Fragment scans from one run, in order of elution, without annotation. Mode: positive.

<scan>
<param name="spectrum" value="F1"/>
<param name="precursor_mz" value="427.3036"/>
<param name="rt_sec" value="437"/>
<mz>131.0859 167.0811 167.1008 230.2482 233.2122 268.0078 369.2588 369.2973 370.3021 403.2935 410.4332 425.3076 425.3335 427.3048</mz>
<relInt>4 4 5 4 3 3 5 8 3 6 4 3 3 100</relInt>
</scan>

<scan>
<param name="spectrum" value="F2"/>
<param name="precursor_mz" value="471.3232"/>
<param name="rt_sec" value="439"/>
<mz>117.0914 179.8431 212.9924 215.1761 265.1637 322.3548 353.2671 361.2532 423.4397 426.4204 468.2706 469.2646 469.2997 471.3280</mz>
<relInt>4 4 4 4 5 4 6 3 4 3 3 3 4 100</relInt>
</scan>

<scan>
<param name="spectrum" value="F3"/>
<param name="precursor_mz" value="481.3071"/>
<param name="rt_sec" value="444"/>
<mz>85.1015 89.0608 133.0887 177.1130 178.1238 243.2923 283.2631 284.2682 336.6942 357.9107 377.1610 475.8601 479.3220 481.3094</mz>
<relInt>4 8 11 10 3 3 30 8 3 3 3 4 4 100</relInt>
</scan>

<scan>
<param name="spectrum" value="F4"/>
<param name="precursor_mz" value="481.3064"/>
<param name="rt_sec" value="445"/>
<mz>89.0587 91.0666 133.0849 144.0791 175.0742 177.1179 188.1051 235.1591 254.1390 283.2634 327.2260 333.1938 461.3980 481.3074</mz>
<relInt>11 3 7 3 3 6 6 4 3 15 3 3 3 100</relInt>
</scan>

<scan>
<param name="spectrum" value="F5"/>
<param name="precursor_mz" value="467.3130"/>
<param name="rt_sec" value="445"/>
<mz>89.0607 133.0874 155.1010 166.0902 177.1156 186.1309 188.1041 265.1617 283.2617 284.8291 351.1954 456.2924 456.3360 467.3112</mz>
<relInt>11 6 8 6 8 4 5 4 4 4 4 4 5 100</relInt>
</scan>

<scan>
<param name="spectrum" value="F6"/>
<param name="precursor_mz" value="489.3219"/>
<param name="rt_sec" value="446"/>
<mz>89.0612 133.0842 144.0775 166.0897 169.1166 210.1191 221.1361 254.1397 373.2240 374.7191 377.2166 478.3313 487.3300 489.3221</mz>
<relInt>12 4 6 10 4 5 4 7 16 4 4 7 16 100</relInt>
</scan>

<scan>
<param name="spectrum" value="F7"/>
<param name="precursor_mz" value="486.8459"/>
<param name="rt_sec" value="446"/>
<mz>85.1005 89.0570 97.1026 144.0779 146.0948 177.1118 188.1001 210.1195 254.1371 362.2220 373.2163 373.7164 377.1956 478.3264</mz>
<relInt>46 40 32 35 31 58 50 89 65 71 100 52 60 69</relInt>
</scan>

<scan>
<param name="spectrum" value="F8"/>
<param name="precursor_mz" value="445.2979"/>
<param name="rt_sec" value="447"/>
<mz>89.0612 124.0752 133.0867 146.0938 177.1125 178.1134 199.1273 213.1492 232.1272 434.3114 437.2434 443.3077 443.3309 445.2976</mz>
<relInt>6 5 7 11 16 6 5 4 4 6 5 6 8 100</relInt>
</scan>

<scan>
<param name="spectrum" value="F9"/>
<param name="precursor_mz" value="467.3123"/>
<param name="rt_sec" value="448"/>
<mz>89.0610 117.0699 117.0962 121.1017 127.1023 155.1092 166.0933 210.1162 254.1424 298.1700 456.3110 465.2368 465.3107 467.3100</mz>
<relInt>6 6 7 6 6 5 10 7 6 5 6 6 5 100</relInt>
</scan>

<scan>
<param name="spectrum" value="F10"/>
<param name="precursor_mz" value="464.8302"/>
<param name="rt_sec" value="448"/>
<mz>89.0622 117.0945 144.0735 166.0889 188.0975 199.1287 232.1348 299.0665 351.2000 419.2405 437.2328 446.3643 449.3922 462.2970</mz>
<relInt>52 51 46 100 46 51 46 66 60 54 62 66 52 74</relInt>
</scan>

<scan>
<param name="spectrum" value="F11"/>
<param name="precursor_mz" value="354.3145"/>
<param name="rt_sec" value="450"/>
<mz>75.0278 121.1069 131.0899 138.1172 145.1071 147.0862 157.1128 295.2799 313.2899 314.2876 331.3047 332.2992 336.2779 354.3195</mz>
<relInt>11 9 20 9 9 13 9 14 43 8 100 18 9 30</relInt>
</scan>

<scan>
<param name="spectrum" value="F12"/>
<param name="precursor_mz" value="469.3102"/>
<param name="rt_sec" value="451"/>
<mz>117.0919 212.9571 217.9691 224.1326 323.2066 333.1898 343.2189 348.2525 383.2770 449.3906 466.5253 467.3156 469.3141</mz>
<relInt>4 4 4 4 3 4 2 3 2 5 3 4 100</relInt>
</scan>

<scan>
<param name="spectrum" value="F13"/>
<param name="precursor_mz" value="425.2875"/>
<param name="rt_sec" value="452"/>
<mz>86.0966 163.1520 165.0895 209.1666 232.1927 254.0462 310.2989 336.3376 385.7313 399.9856 421.1980 423.2870 423.3778 425.2887</mz>
<relInt>3 4 2 6 3 3 2 6 3 3 3 4 5 100</relInt>
</scan>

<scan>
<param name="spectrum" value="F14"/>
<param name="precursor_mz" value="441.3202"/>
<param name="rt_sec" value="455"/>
<mz>79.0552 104.0615 121.1004 175.0742 175.1375 198.2235 305.2139 371.8077 393.2024 434.2448 439.2305 439.2697 439.7842 441.3206</mz>
<relInt>7 8 6 8 6 8 11 8 11 14 7 6 9 100</relInt>
</scan>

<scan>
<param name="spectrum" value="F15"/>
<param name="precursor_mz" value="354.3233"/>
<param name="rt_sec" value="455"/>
<mz>75.0258 77.0068 83.0897 97.1035 99.0892 117.0755 121.0710 129.0862 131.0897 149.1042 331.3022 349.3135 350.2447 354.3209</mz>
<relInt>14 15 19 15 9 16 10 11 26 15 100 23 11 46</relInt>
</scan>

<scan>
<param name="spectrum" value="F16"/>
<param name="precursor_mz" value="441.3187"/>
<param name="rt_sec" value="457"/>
<mz>87.0463 118.0845 159.1153 175.0745 294.1169 325.0499 398.2565 411.4165 411.7913 423.3376 439.0988 439.2273 439.2706 441.3181</mz>
<relInt>4 5 4 5 5 4 4 9 4 4 4 3 6 100</relInt>
</scan>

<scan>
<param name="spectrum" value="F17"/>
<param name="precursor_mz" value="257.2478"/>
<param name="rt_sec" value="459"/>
<mz>85.1014 95.0858 103.0705 111.1126 123.1183 125.0940 125.1263 149.1333 173.1507 191.1719 214.1502 239.1477 241.8830 257.2497</mz>
<relInt>9 8 5 4 4 6 4 8 4 4 5 9 4 100</relInt>
</scan>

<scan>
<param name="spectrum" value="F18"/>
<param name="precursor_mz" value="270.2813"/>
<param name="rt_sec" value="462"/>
<mz>84.0432 85.1003 147.0101 161.0714 171.1413 195.1105 230.1330 231.1427 270.2787</mz>
<relInt>3 3 3 3 2 4 2 3 100</relInt>
</scan>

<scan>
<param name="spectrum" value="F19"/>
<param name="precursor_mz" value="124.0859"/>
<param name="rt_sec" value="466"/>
<mz>123.0569 123.0924 123.9702 124.0396 124.0876</mz>
<relInt>1 12 1 1 100</relInt>
</scan>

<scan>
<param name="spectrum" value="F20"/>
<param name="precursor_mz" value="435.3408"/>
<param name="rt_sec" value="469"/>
<mz>98.9842 100.9888 103.0340 113.1351 175.9897 177.0070 184.9891 213.0086 315.1940 333.3281 346.8091 389.2784 417.0535 420.3838</mz>
<relInt>100 7 7 8 6 9 6 10 5 5 9 6 9 8</relInt>
</scan>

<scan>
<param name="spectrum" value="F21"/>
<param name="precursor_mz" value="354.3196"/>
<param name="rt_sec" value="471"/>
<mz>77.0093 95.0202 99.0612 117.0707 149.0861 295.2829 313.2917 314.2926 331.3040 331.6920 332.3034 333.3102 349.3142 354.3217</mz>
<relInt>5 5 6 11 6 7 17 7 100 6 31 6 13 40</relInt>
</scan>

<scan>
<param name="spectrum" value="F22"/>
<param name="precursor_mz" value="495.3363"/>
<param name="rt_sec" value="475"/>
<mz>80.0557 89.0621 121.0156 131.0798 133.0873 134.0908 177.1124 184.8901 252.2648 265.1666 267.1748 298.2821 311.2946 312.2991</mz>
<relInt>5 10 4 6 14 5 12 4 4 8 7 5 100 13</relInt>
</scan>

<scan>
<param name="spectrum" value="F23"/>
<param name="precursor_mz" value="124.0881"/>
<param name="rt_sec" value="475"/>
<mz>83.0631 124.0874</mz>
<relInt>2 100</relInt>
</scan>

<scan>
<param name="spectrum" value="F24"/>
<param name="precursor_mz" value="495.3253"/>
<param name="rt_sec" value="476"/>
<mz>85.1035 89.0609 90.0656 98.9865 133.0861 168.0419 177.1120 199.1239 222.1436 268.2695 311.2956 312.2994 313.2965 495.3246</mz>
<relInt>3 8 3 13 11 4 13 4 3 3 57 10 4 100</relInt>
</scan>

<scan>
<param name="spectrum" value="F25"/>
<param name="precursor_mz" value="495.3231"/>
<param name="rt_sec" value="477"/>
<mz>89.0597 133.0856 137.1311 177.1073 205.1791 211.0193 233.1348 238.2036 255.1074 311.2942 312.2958 436.3516 484.9186 495.3218</mz>
<relInt>8 4 3 2 3 2 2 2 2 22 7 2 2 100</relInt>
</scan>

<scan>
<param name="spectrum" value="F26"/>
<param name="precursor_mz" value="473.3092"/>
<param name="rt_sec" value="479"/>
<mz>117.0891 133.0842 175.1311 198.0156 282.2542 284.2918 306.0892 311.2936 413.3152 451.7644 456.3277 471.3267 471.3900 473.3145</mz>
<relInt>9 12 11 8 8 7 8 34 8 7 8 9 9 100</relInt>
</scan>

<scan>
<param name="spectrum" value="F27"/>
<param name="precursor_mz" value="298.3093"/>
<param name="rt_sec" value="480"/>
<mz>85.1006 97.0657 134.0610 226.0579 256.2617 298.3124</mz>
<relInt>6 9 9 6 14 100</relInt>
</scan>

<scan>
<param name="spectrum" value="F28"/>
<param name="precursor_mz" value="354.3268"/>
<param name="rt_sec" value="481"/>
<mz>77.0070 89.0438 95.0135 117.0758 131.0900 172.9652 253.2718 295.2869 312.3008 313.2852 314.2984 331.3046 332.3003 349.3164</mz>
<relInt>12 12 17 20 19 15 13 13 12 44 19 100 52 22</relInt>
</scan>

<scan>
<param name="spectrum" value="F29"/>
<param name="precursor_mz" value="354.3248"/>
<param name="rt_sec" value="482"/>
<mz>75.0270 95.0142 103.0604 107.0535 113.0786 117.0731 135.0793 295.1827 313.2906 313.3219 314.2871 331.3068 332.3080 354.3244</mz>
<relInt>9 9 9 9 30 18 9 9 14 10 9 100 26 44</relInt>
</scan>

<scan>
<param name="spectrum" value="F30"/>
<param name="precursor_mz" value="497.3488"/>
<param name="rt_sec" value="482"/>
<mz>87.0428 130.0900 153.0701 175.1455 336.8053 362.3789 436.3639 494.4716 494.5672 495.2377 495.3140 495.5588 495.8437 497.3446</mz>
<relInt>3 4 5 4 4 6 4 5 11 4 6 9 4 100</relInt>
</scan>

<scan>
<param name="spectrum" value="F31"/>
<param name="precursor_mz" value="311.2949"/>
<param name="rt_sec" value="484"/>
<mz>83.0836 88.0746 97.1038 98.1016 149.1308 196.8617 207.0179 252.9195 270.2661 311.2972</mz>
<relInt>17 17 10 13 15 19 12 9 12 100</relInt>
</scan>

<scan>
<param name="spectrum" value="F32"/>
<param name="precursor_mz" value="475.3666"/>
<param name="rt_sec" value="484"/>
<mz>87.0455 95.0894 98.9855 134.0878 153.0177 171.0195 203.1836 311.1154 311.2953 312.2948 313.2949 432.3657 435.3617 473.3181</mz>
<relInt>5 6 14 5 5 5 5 8 100 27 7 7 4 6</relInt>
</scan>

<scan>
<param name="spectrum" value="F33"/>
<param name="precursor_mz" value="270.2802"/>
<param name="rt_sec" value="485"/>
<mz>139.0343 181.0329 243.1150 245.9754 252.2675 270.2808</mz>
<relInt>6 7 5 8 9 100</relInt>
</scan>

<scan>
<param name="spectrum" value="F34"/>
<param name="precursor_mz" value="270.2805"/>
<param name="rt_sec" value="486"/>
<mz>156.0116 183.0628 189.1025 270.2808</mz>
<relInt>6 6 6 100</relInt>
</scan>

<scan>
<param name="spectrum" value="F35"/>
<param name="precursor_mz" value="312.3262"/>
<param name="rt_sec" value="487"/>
<mz>83.0893 88.0768 95.0833 146.0357 149.0880 197.1557 215.2028 237.1858 273.8839 310.3133 312.3279</mz>
<relInt>3 4 4 4 3 3 5 4 3 14 100</relInt>
</scan>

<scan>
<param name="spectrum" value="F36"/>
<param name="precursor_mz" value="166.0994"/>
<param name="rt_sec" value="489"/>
<mz>83.0628 112.9436 123.9219 124.0869 125.0928 127.0782 148.0841 150.0719 166.0972</mz>
<relInt>4 3 4 54 6 3 4 3 100</relInt>
</scan>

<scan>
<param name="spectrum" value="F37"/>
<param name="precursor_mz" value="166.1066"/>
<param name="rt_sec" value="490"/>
<mz>84.0654 120.0686 122.0741 124.0881 125.0715 148.0879</mz>
<relInt>19 6 9 100 21 24</relInt>
</scan>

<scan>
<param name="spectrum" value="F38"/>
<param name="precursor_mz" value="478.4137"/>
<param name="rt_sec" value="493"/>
<mz>98.9840 127.1500 133.0851 225.1358 251.0027 251.0462 264.2728 268.1908 283.2531 308.2661 311.2941 312.2953 313.2896 464.2972</mz>
<relInt>15 6 16 6 12 10 5 5 5 6 100 25 13 6</relInt>
</scan>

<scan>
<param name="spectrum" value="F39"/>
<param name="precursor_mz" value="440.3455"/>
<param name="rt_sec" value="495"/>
<mz>94.0713 122.0687 162.8929 199.0930 364.3763 406.3118 437.8183 438.3971 438.4944 440.3454</mz>
<relInt>13 9 10 9 13 13 11 17 20 100</relInt>
</scan>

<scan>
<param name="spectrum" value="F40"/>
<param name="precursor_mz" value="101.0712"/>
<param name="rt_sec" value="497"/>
<mz>100.0757 101.0708 101.1112</mz>
<relInt>17 100 5</relInt>
</scan>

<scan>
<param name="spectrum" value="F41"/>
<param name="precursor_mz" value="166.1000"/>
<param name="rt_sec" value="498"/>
<mz>83.0613 84.0788 107.0606 124.0872 125.0715 127.0858 136.0374 140.0949 147.0432 148.0834 150.0662 166.0990</mz>
<relInt>3 5 4 100 21 4 5 4 4 3 4 67</relInt>
</scan>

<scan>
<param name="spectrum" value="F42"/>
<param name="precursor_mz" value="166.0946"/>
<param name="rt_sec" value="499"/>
<mz>82.0269 83.0599 123.0815 124.0874 125.0738 125.0900 142.9741 148.0870</mz>
<relInt>6 7 10 100 6 10 7 15</relInt>
</scan>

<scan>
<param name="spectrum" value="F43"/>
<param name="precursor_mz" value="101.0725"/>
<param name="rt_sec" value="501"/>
<mz>100.0754 101.0717 101.1061</mz>
<relInt>18 100 15</relInt>
</scan>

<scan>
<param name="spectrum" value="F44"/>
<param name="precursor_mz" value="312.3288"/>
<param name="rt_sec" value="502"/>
<mz>81.0702 88.0671 116.1058 123.0265 161.1317 214.8181 248.2483 253.0834 293.1929 312.3251</mz>
<relInt>4 4 5 6 4 6 4 7 4 100</relInt>
</scan>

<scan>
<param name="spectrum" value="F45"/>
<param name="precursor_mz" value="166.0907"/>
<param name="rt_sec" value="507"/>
<mz>84.0436 105.0675 122.0693 124.0868 125.0723 125.0920 148.0903 149.0675 149.0920</mz>
<relInt>10 3 6 100 9 15 4 7 3</relInt>
</scan>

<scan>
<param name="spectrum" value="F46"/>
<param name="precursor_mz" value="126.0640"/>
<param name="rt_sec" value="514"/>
<mz>85.0482 124.0855 126.0671</mz>
<relInt>4 7 100</relInt>
</scan>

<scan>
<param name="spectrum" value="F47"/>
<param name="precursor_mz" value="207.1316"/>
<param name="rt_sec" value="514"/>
<mz>148.0874 150.0709 164.1175 165.1147 187.9655 188.0741</mz>
<relInt>53 26 21 100 18 21</relInt>
</scan>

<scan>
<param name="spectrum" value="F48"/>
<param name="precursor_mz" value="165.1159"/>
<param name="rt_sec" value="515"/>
<mz>82.0681 83.0608 84.0460 123.0913 124.0871 125.0738 148.0880 149.0895</mz>
<relInt>5 9 13 4 100 5 7 6</relInt>
</scan>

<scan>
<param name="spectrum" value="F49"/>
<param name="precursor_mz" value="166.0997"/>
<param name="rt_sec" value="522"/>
<mz>120.0813 123.0706 124.0874 125.0706 125.0854 125.1089 126.0750 139.0640 147.0908 148.0892 166.0968</mz>
<relInt>3 4 68 4 3 7 3 3 3 4 100</relInt>
</scan>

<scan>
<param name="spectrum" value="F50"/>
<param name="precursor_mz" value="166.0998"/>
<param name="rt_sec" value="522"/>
<mz>83.0616 84.0462 85.0442 123.0157 124.0870 125.0691 137.0701 148.0867 150.0641 166.0983</mz>
<relInt>3 9 3 2 75 10 4 7 3 100</relInt>
</scan>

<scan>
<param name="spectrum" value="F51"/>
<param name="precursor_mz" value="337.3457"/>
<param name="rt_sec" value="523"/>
<mz>81.0716 83.0799 84.0962 85.0649 109.0998 111.1147 141.0746 153.1309 240.2315 251.1594 304.3125 319.2980 321.3104 337.3484</mz>
<relInt>16 8 12 8 13 14 13 8 9 8 9 16 10 100</relInt>
</scan>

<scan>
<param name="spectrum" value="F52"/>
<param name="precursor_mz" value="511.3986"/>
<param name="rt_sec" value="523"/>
<mz>99.0835 111.0684 151.0744 183.2100 207.1329 256.2649 278.1997 282.2835 283.2601 328.0986 497.3785 508.5460 509.5537 511.4004</mz>
<relInt>7 8 7 13 7 13 9 10 7 7 9 26 19 100</relInt>
</scan>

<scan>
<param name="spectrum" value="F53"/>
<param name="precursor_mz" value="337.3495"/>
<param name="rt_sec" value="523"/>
<mz>83.0863 97.1011 139.0784 145.0756 151.1493 169.0678 211.0097 212.1976 267.2653 292.2954 294.0683 320.2990 322.3191 337.3473</mz>
<relInt>19 15 17 13 16 19 14 14 14 14 24 13 21 100</relInt>
</scan>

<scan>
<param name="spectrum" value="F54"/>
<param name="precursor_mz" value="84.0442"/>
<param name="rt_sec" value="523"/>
<mz>83.0588 83.7819 84.0455</mz>
<relInt>16 5 100</relInt>
</scan>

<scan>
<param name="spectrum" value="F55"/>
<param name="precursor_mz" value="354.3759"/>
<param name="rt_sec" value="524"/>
<mz>88.0754 128.1079 217.0560 219.0295 219.1217 230.1765 259.1712 301.2723 308.2332 310.3051 335.0320 335.2873 337.1806 354.3731</mz>
<relInt>5 3 6 5 5 3 3 4 4 3 4 7 3 100</relInt>
</scan>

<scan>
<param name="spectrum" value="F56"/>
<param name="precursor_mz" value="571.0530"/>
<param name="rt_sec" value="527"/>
<mz>80.9483 141.1047 175.1331 177.1184 190.9051 219.1562 220.9521 242.2832 269.3045 308.7265 450.9208 561.3538 568.5726 571.0549</mz>
<relInt>11 10 18 10 19 17 12 11 11 11 12 20 26 100</relInt>
</scan>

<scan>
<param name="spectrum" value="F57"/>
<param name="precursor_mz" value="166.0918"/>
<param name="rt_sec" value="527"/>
<mz>83.0619 84.0478 123.0907 124.0410 124.0884 125.0722 125.0865 137.0536 137.1092 148.0883</mz>
<relInt>4 10 6 3 100 10 21 4 4 11</relInt>
</scan>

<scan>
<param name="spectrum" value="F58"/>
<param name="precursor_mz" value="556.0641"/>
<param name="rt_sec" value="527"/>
<mz>81.0326 115.0608 117.0910 124.0876 145.0612 175.1318 176.1373 190.8970 215.1422 233.1770 286.2242 371.2515 385.7305 553.3408</mz>
<relInt>15 15 100 24 12 53 29 19 20 30 12 19 16 19</relInt>
</scan>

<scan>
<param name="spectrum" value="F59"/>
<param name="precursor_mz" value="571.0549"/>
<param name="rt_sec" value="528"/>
<mz>81.0702 117.0883 125.0792 164.1357 177.1229 188.1413 284.8103 289.1097 294.2760 311.3106 399.2328 516.9506 569.3339 571.0518</mz>
<relInt>7 12 6 7 6 7 9 6 7 9 6 7 6 100</relInt>
</scan>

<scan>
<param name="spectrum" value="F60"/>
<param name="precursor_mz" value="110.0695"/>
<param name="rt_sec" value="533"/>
<mz>87.0077 94.0643 110.0724</mz>
<relInt>8 6 100</relInt>
</scan>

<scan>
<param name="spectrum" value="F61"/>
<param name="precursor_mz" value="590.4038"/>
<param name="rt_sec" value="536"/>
<mz>87.0557 117.0921 168.0966 309.3232 310.2870 310.3102 315.7337 410.2370 543.3372 559.0153 587.4202 588.5455 588.8812 590.4108</mz>
<relInt>7 21 9 11 12 11 7 7 9 9 16 18 7 100</relInt>
</scan>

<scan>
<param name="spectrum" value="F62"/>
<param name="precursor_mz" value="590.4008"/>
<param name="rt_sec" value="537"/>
<mz>108.0910 117.0915 124.0742 233.1799 247.8221 301.1867 309.3264 310.3142 331.2246 409.2735 586.9279 587.5409 588.5772 590.4018</mz>
<relInt>7 14 6 6 6 6 6 20 6 6 6 19 12 100</relInt>
</scan>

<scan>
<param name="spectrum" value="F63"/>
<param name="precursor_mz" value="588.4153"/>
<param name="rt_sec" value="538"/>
<mz>117.0925 199.0975 215.1474 282.2801 331.9550 342.2284 375.3774 389.7780 455.9987 493.5174 558.0417 585.3972 585.5533 586.0519</mz>
<relInt>72 19 19 24 23 26 21 33 22 20 21 24 27 100</relInt>
</scan>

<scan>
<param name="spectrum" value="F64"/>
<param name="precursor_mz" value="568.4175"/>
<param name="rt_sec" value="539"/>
<mz>99.0814 117.0926 118.0954 146.1143 175.1326 233.1774 282.2785 283.2826 309.3254 310.3107 311.3150 327.3381 565.5574 566.5624</mz>
<relInt>17 100 16 16 50 25 44 13 26 53 24 14 48 32</relInt>
</scan>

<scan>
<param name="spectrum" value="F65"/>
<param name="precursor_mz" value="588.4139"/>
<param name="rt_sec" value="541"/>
<mz>81.0302 117.0914 165.1141 166.1405 186.1259 244.1732 287.9464 413.9796 476.0031 558.0148 585.4547 586.0435 586.3959 588.4164</mz>
<relInt>18 34 19 25 29 18 34 27 19 59 22 100 23 20</relInt>
</scan>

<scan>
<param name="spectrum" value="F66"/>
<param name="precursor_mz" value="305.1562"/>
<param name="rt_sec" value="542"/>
<mz>157.0675 184.8883 201.0776 203.0848 212.2351 213.2426 227.0675 253.9310 262.8338 303.1557 305.1573</mz>
<relInt>4 7 7 6 5 6 6 10 5 6 100</relInt>
</scan>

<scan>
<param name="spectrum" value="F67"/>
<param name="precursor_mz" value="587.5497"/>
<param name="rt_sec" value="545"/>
<mz>99.0811 175.1325 186.1302 233.1781 244.1674 267.1791 307.3067 558.0171 559.0176 584.5551 585.3892 585.4896 586.0490 587.5527</mz>
<relInt>16 20 10 21 12 12 11 64 14 10 13 13 58 100</relInt>
</scan>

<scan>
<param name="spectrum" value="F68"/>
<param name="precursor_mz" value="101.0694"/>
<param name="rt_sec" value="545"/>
<mz>77.2668 101.0711</mz>
<relInt>5 100</relInt>
</scan>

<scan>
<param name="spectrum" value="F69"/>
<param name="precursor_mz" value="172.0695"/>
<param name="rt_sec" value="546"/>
<mz>112.0743 113.0508 114.0373 115.9567 126.1324 130.0617 131.0457 172.0705</mz>
<relInt>9 11 9 6 12 100 9 29</relInt>
</scan>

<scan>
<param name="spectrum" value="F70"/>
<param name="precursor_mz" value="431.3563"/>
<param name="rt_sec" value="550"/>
<mz>85.1011 98.9840 149.0635 151.0782 161.1270 167.0713 168.0709 193.0813 203.1400 208.1121 217.1247 397.3103 414.3483 429.3659</mz>
<relInt>7 100 11 15 7 36 8 7 7 8 10 7 8 10</relInt>
</scan>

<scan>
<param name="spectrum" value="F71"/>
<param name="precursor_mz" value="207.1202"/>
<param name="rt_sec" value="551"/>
<mz>80.9506 83.0611 109.0788 122.0875 124.0777 148.0883 149.0724 150.0610 165.1139 166.0945 190.0980 207.1230</mz>
<relInt>11 18 8 5 5 49 6 14 64 6 7 100</relInt>
</scan>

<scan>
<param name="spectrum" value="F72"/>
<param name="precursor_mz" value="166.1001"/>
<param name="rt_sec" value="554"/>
<mz>83.0621 84.0446 85.0409 124.0483 124.0875 125.0869 126.0750 147.0889 149.0658 150.0669 166.0980</mz>
<relInt>2 9 4 3 68 4 4 3 3 4 100</relInt>
</scan>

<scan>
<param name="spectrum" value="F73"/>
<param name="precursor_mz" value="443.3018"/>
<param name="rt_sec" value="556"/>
<mz>82.9461 93.0623 133.0891 148.0874 156.1355 198.0736 203.1889 205.1922 330.3472 332.8321 354.2391 441.2777 441.3185 443.3014</mz>
<relInt>17 17 21 17 16 22 23 16 25 26 15 16 74 100</relInt>
</scan>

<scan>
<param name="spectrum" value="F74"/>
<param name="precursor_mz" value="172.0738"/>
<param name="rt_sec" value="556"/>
<mz>85.0745 130.0607 135.0811 135.1063 157.0798 172.0725</mz>
<relInt>6 100 5 6 7 72</relInt>
</scan>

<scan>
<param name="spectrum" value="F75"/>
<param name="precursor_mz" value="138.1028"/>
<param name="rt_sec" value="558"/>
<mz>110.0686 138.1028</mz>
<relInt>10 100</relInt>
</scan>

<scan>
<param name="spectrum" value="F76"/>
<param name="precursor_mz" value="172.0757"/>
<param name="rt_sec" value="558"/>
<mz>84.0451 130.0616 131.0592</mz>
<relInt>3 100 5</relInt>
</scan>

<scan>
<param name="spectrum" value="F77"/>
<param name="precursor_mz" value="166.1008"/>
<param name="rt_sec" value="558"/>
<mz>83.0612 107.8853 109.0780 124.0867 125.0850 148.0869 166.0983</mz>
<relInt>5 2 3 68 4 3 100</relInt>
</scan>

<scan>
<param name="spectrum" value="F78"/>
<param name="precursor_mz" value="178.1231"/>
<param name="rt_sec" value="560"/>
<mz>93.0071 107.0847 119.0261 119.0516 120.0564 135.1022 140.0494 150.1036 160.1216 175.7899 178.1250</mz>
<relInt>5 6 5 14 6 7 5 5 4 6 100</relInt>
</scan>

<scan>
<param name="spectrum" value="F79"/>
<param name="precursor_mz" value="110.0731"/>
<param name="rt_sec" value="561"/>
<mz>83.0634 92.0482 110.0715</mz>
<relInt>5 7 100</relInt>
</scan>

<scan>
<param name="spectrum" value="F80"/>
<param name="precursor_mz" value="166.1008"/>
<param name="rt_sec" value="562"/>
<mz>124.0868 125.0708 150.0687 166.0977</mz>
<relInt>54 7 2 100</relInt>
</scan>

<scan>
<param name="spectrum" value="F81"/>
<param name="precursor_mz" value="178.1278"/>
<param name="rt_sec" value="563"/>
<mz>119.0520 135.0963 139.0122 150.0975</mz>
<relInt>100 35 37 76</relInt>
</scan>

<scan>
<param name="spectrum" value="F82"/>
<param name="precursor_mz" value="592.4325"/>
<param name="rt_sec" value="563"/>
<mz>200.1456 232.0722 253.1488 307.3046 310.3125 311.3062 330.3316 558.5385 589.3933 589.5236 589.5781 590.3563 590.5560 592.4265</mz>
<relInt>15 15 12 13 29 13 11 12 12 11 15 12 13 100</relInt>
</scan>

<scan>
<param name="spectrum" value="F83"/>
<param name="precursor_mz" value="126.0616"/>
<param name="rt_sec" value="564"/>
<mz>84.0444 108.0408 110.0576 124.0865</mz>
<relInt>20 13 14 100</relInt>
</scan>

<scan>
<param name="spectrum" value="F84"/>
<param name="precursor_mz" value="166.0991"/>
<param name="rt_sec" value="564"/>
<mz>84.0487 124.0873 125.0842 148.0862 166.0990</mz>
<relInt>4 58 4 2 100</relInt>
</scan>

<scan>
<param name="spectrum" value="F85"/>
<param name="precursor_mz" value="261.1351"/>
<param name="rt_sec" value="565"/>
<mz>149.0309 159.0918 199.0582 216.1123 218.8722 261.1315</mz>
<relInt>7 6 7 7 10 100</relInt>
</scan>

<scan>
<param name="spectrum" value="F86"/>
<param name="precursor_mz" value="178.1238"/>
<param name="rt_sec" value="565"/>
<mz>119.0525 137.0683 137.1053 138.1051 178.1241</mz>
<relInt>24 6 5 7 100</relInt>
</scan>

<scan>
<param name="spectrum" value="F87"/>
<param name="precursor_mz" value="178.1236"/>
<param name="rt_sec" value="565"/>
<mz>91.0532 93.0236 95.0590 119.0477 120.0646 121.0746 137.0939 145.0504 146.0605 151.0951 160.0880 178.1241</mz>
<relInt>24 7 5 19 10 6 8 6 6 6 7 100</relInt>
</scan>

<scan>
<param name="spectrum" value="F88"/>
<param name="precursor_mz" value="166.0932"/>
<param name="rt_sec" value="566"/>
<mz>83.0611 124.0874 125.0777</mz>
<relInt>4 100 7</relInt>
</scan>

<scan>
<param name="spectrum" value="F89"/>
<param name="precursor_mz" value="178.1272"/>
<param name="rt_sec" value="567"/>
<mz>91.0533 119.0489 120.0530 135.1121 136.0466 137.0443</mz>
<relInt>80 100 65 51 26 36</relInt>
</scan>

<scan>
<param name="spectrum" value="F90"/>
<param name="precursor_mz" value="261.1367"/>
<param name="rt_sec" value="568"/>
<mz>137.0945 179.1774 189.0807 191.1165 193.1199 203.1297 219.0897 220.1124</mz>
<relInt>63 55 50 45 47 61 53 100</relInt>
</scan>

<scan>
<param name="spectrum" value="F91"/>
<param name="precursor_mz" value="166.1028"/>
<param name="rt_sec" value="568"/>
<mz>122.0865 124.0872 125.0822 148.0891 149.0755 150.0666</mz>
<relInt>3 100 7 8 5 3</relInt>
</scan>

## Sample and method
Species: Homo sapiens
MS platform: maXis impact HD
Run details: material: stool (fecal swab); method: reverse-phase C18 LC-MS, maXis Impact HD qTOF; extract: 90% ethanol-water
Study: American Gut Phase 1 - Metabolomics
Tags: human, stool, fecal, metabolome
